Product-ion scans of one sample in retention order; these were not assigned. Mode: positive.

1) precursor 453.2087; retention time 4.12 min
101.9585 21
122.0343 17
131.0889 25
196.0885 26
238.1014 22
239.0697 19
251.1228 23
253.1389 18
261.1164 18
264.0768 17
289.0609 16
292.1650 21
309.1646 18
315.1103 20
319.0864 19
335.1780 18
336.1844 16
337.9784 18
353.2310 18
358.9691 22
369.1986 19
412.9559 19
423.1443 19
433.1918 23
451.1901 29
451.2633 97
451.3460 19
453.2100 100

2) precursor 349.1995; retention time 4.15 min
121.9837 25
141.0648 18
141.1712 13
159.0124 10
160.1261 12
163.0301 15
171.0725 18
173.0853 14
173.1167 14
199.0844 21
203.1058 24
218.1714 13
219.2074 15
222.9029 12
223.1347 15
256.9749 17
257.1568 23
269.0871 16
269.2177 19
293.0705 18
295.2139 21
301.1036 15
333.2062 10
347.1421 18
347.1711 18
347.2237 15
347.2682 13
349.1992 100

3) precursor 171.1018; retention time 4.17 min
101.0383 77
110.9709 81
125.1315 73
126.9546 96
130.9636 35
131.0023 100
131.1185 90
132.0060 73
155.1168 69
171.0986 44

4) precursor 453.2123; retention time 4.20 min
91.0540 25
96.8537 35
113.0582 27
152.9901 31
159.0401 24
207.0987 34
209.1141 26
211.1420 27
262.3238 40
273.1832 23
291.2032 28
295.2208 16
309.1720 24
311.1136 22
315.1166 28
315.2305 20
334.9228 34
345.2131 13
395.2390 19
407.2614 35
410.0695 20
413.2681 22
433.2498 27
437.1648 23
444.2880 30
451.1896 24
451.2591 42
453.2063 100

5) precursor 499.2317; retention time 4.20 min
143.1073 15
157.0611 13
161.0567 11
162.0761 16
221.1445 10
261.1080 100
262.1135 15
265.1505 16
271.0985 15
272.3090 11
293.1421 13
293.1762 12
297.1045 11
305.1402 14
322.0438 11
333.2245 10
356.2145 10
374.1286 13
404.2069 10
405.7648 23
414.2389 14
441.2840 13
461.3234 15
465.2943 11
469.2562 14
483.3014 14
496.2875 14
497.3938 16

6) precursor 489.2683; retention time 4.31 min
119.0500 42
133.1063 50
135.1205 46
145.1069 64
159.0828 36
171.1060 44
221.1594 42
227.1311 80
243.1456 41
245.1387 38
265.1484 96
283.1468 38
284.1925 43
287.1997 39
292.0937 37
310.0089 38
315.0045 44
316.3445 57
333.0865 39
375.1996 38
427.2439 39
431.3383 53
447.6501 37
463.7802 40
471.2611 100
471.3148 56
481.1470 41
487.3021 44

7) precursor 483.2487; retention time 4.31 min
117.0885 34
124.0542 38
133.0810 54
162.0736 34
181.0450 42
195.0144 52
209.1112 34
224.1496 41
227.1270 47
266.1053 49
275.1306 35
294.0868 35
325.2014 34
330.0715 38
343.0535 33
367.1787 37
373.2131 38
414.1013 45
421.1777 39
457.0846 35
462.2908 49
465.2514 35
467.2618 34
475.3935 34
480.3354 39
481.2605 56
481.3216 41
483.2526 100

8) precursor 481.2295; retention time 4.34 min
137.0591 49
151.1081 35
167.0671 45
211.0872 42
215.1487 41
217.8543 41
251.0631 44
267.1126 40
278.9665 43
279.1061 39
295.2210 43
304.1053 42
316.9573 36
325.6682 52
358.1516 35
360.1316 44
383.1708 43
398.1524 43
407.2255 36
433.1708 36
435.3818 36
461.2809 39
478.2095 36
478.2812 48
479.2272 50
479.2386 37
479.2749 57
481.2347 100

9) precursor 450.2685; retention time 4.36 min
132.0751 71
142.0760 66
147.1131 79
149.0261 66
150.0994 71
150.9686 79
190.1237 76
225.1011 87
233.1528 79
252.1679 71
261.1359 85
262.1176 73
275.1703 69
315.1918 61
334.1680 69
335.1855 97
360.1505 76
371.1439 69
389.1934 63
391.1864 71
391.2179 100
397.2079 74
407.2134 74
409.0628 68
415.2482 81
429.2620 76
433.2583 68
447.2208 68

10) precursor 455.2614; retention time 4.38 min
125.0981 42
181.1307 43
195.0615 30
213.0520 27
213.0897 32
239.1252 100
240.1263 30
244.9424 34
249.1180 38
253.1801 30
277.2505 24
283.1466 29
285.1225 27
288.8516 30
299.1696 32
305.0984 26
325.7327 33
340.1771 25
346.6714 36
347.9435 36
383.1745 41
399.2211 27
401.1878 29
418.0183 42
430.8217 29
446.7199 30
452.2724 27
453.2802 30

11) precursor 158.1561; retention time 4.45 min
115.0901 28
116.9766 39
117.0562 30
140.0810 35
158.1540 100

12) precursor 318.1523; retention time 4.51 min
118.0941 27
171.0986 26
173.1088 43
181.0476 47
189.1671 33
200.0627 53
209.0449 29
209.2665 21
253.0692 36
261.0263 41
261.1053 55
273.1009 39
275.0843 34
286.1617 51
298.8116 5
299.1853 34
299.1982 52
311.1872 22
316.0825 17
316.2240 14
318.1497 100

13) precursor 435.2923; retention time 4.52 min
139.1098 43
166.9821 51
189.8410 53
201.1281 45
211.0870 45
219.2073 54
249.0677 51
255.2298 100
256.2334 49
265.1353 47
277.1477 64
277.2902 48
279.1225 48
289.0032 47
299.1901 51
305.1991 53
353.2682 63
355.6512 43
360.1464 56
367.2014 58
388.2435 44
397.0568 45
417.2211 45
417.3512 46
419.2112 39
426.2570 47
433.0301 43
433.2504 80

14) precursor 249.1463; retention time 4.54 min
116.0743 30
128.9062 32
136.8867 32
150.0921 36
160.1337 37
169.1183 27
176.0618 23
178.9598 28
187.1499 37
188.1586 37
189.0195 39
195.1395 34
197.0512 35
203.1144 22
218.1216 51
230.0184 30
233.1194 23
240.0400 4
246.9168 35
247.0775 32
247.1304 67
249.1456 100

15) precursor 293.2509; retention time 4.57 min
86.9205 10
101.0563 16
105.0766 15
109.1005 9
114.9386 14
128.0670 14
135.1159 17
142.0712 12
155.1069 10
156.0875 11
160.1332 100
162.1572 10
189.0495 14
191.9197 20
205.0191 9
251.1639 10
290.1378 19
290.7823 9
291.1215 14
291.1896 8
293.2470 38

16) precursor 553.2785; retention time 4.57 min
113.0603 30
123.0830 20
137.0544 20
177.0587 24
193.0517 21
207.1016 25
209.1515 22
212.1496 21
224.0930 19
261.1840 19
301.1728 19
308.2594 24
322.1152 21
355.2349 22
377.2531 22
396.1891 21
419.2399 22
435.1740 24
463.0005 20
463.3174 21
495.2613 20
507.6812 19
517.2136 20
533.1846 19
535.3926 23
544.5023 26
551.3140 100
551.3818 37

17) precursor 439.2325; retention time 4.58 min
119.0824 30
138.0720 24
139.0747 18
209.1227 31
212.0105 14
229.0625 35
259.0272 31
295.0567 29
303.1689 18
304.2961 24
309.1685 27
325.2552 31
327.1926 26
329.3163 39
338.9523 23
346.1493 26
347.1274 26
353.2647 26
357.3497 28
376.2179 25
376.9941 28
379.1572 29
394.2070 24
407.1249 46
433.2913 32
437.1690 29
437.2491 100
439.2274 64

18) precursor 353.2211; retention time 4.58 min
135.1182 23
139.1075 21
144.9798 18
153.0883 18
193.0790 24
205.0818 17
218.1774 16
224.0692 21
259.2034 20
277.1843 19
291.1557 15
294.1754 14
307.1912 21
329.1863 13
351.2166 70
351.2830 25
353.2261 100

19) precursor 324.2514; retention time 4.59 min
98.9844 15
115.0559 18
132.1139 23
153.0874 21
153.1280 19
195.1004 32
205.1187 22
206.9641 15
208.0879 16
218.1685 27
221.0320 22
221.1559 18
238.1075 17
239.1312 22
263.1236 19
265.1548 20
267.1059 27
271.7312 19
281.1376 22
281.7987 26
283.2672 16
284.7999 15
285.2871 17
290.0937 20
293.1761 18
295.0805 16
303.2900 31
324.2484 100

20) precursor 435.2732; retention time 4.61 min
125.0536 8
127.1498 10
149.0237 9
149.0577 8
181.0825 9
193.1236 10
286.8086 8
291.1455 9
304.0566 9
321.0981 10
333.1918 10
333.2209 7
337.1931 9
343.1641 8
363.0529 11
370.1744 9
382.0496 8
392.1275 7
399.2331 8
401.1679 10
407.1330 10
417.2633 15
418.3521 9
420.1410 9
432.5253 9
433.1132 8
433.2531 26
435.2699 100

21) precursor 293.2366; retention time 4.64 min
100.0525 36
100.9703 46
102.0933 32
122.9506 33
123.0459 35
142.1210 35
160.1322 100
164.1067 16
182.8139 28
183.0938 46
208.1425 25
211.1015 35
236.1432 29
241.1172 32
249.1243 15
253.1167 23
256.1653 22
273.2292 46
274.2203 24
274.9986 37
275.2031 34
276.1681 34
276.7074 30
277.2174 28
279.8179 27
285.2099 22
291.1607 75
291.2066 35

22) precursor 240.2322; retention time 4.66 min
100.9483 15
133.0236 16
153.0246 14
159.0225 16
161.1349 14
173.8322 14
182.9565 18
187.0137 13
206.0714 16
207.1388 11
209.0910 16
221.0468 14
227.1269 17
238.1259 19
240.2305 100

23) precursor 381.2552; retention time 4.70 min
149.0989 64
180.1998 48
205.1216 30
222.0806 67
225.1488 25
240.1848 67
261.2289 100
271.1640 61
310.9591 54
335.1853 63
337.1703 85
345.2389 51
361.1366 57
361.2765 45
363.2120 64
379.2113 46
381.2575 100

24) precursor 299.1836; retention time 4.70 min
123.1184 7
141.1311 8
161.0668 10
165.1562 9
166.0705 8
173.0120 8
184.8754 6
201.1847 9
207.1073 10
231.1364 9
239.1251 7
240.2304 42
241.2316 14
250.9589 8
253.1104 11
256.1399 9
256.2769 9
257.2504 15
258.9343 6
259.0304 11
267.3077 9
276.2541 6
279.0162 6
281.2245 11
295.8024 6
297.1593 8
297.2485 7
299.1846 100

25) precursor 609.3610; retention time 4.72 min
119.0932 48
139.0747 36
208.9558 32
213.1072 40
227.1300 38
255.1154 38
280.1476 32
283.0429 47
351.2589 65
380.2003 42
399.0621 39
423.2140 40
423.8734 39
441.1977 40
449.2683 47
473.2133 32
507.2912 35
529.2263 48
547.3387 33
571.3266 33
593.2959 77
598.2700 38
606.2746 38
607.2158 43
607.3151 43
607.3496 59
607.3989 58
609.3550 100

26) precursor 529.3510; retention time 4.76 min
121.0668 31
150.1823 30
199.1126 22
201.0803 27
229.0746 19
232.0935 17
245.0795 28
258.0800 17
261.0361 25
263.1302 18
264.1287 19
267.1548 19
284.1355 27
289.9278 29
297.2280 22
317.1662 19
342.2505 19
419.3052 28
457.0122 18
475.2286 22
477.3132 21
489.3445 23
509.3596 22
510.4966 29
526.4968 23
527.2414 27
527.2993 19
529.3482 100

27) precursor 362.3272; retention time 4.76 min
168.1053 36
196.9534 52
224.0662 46
249.0710 72
249.1652 33
250.0833 100
269.0415 84
305.1298 68
305.2654 30
314.6584 64
315.7643 9
329.2188 61
342.2652 67
347.2572 58
349.9138 19
357.1429 71

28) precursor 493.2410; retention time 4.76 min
99.0102 23
114.1017 28
155.0747 29
189.1316 31
212.2395 23
219.1014 22
223.1348 34
240.1664 30
266.1572 28
275.0944 27
290.7857 23
300.9553 26
307.1982 27
370.9675 24
382.1974 27
412.2890 28
420.7408 36
433.2126 32
441.3315 30
457.2633 25
458.7326 28
461.2508 27
473.2654 23
477.2480 28
477.2915 23
490.2298 30
491.2473 23
493.2420 100

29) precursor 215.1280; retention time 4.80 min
94.9507 8
173.1036 83
199.1349 88
200.0796 56
203.8751 67
206.0347 80
212.8571 100
213.1158 61
213.1565 65

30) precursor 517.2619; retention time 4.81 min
97.9556 61
126.0950 48
150.0262 61
170.1238 68
210.1397 69
239.1250 59
243.1299 63
245.0669 49
320.1929 66
335.1671 52
367.3006 56
375.2071 63
381.6994 70
384.2113 62
397.2988 51
400.2037 65
401.0203 61
403.2112 61
408.1333 83
432.3679 58
454.9552 62
457.3141 66
459.2014 80
460.2297 62
514.1720 62
515.2216 100
515.2869 59
515.7119 75

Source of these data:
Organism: Homo sapiens
MS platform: maXis
Study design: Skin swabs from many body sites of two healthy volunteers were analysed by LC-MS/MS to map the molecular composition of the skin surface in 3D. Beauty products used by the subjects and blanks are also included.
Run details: method: electrospray ionization (positive), C18 reverse phase, maXis Impact; material: skin swab; extract: ethanol-water (1:1); clinical group: healthy
Study: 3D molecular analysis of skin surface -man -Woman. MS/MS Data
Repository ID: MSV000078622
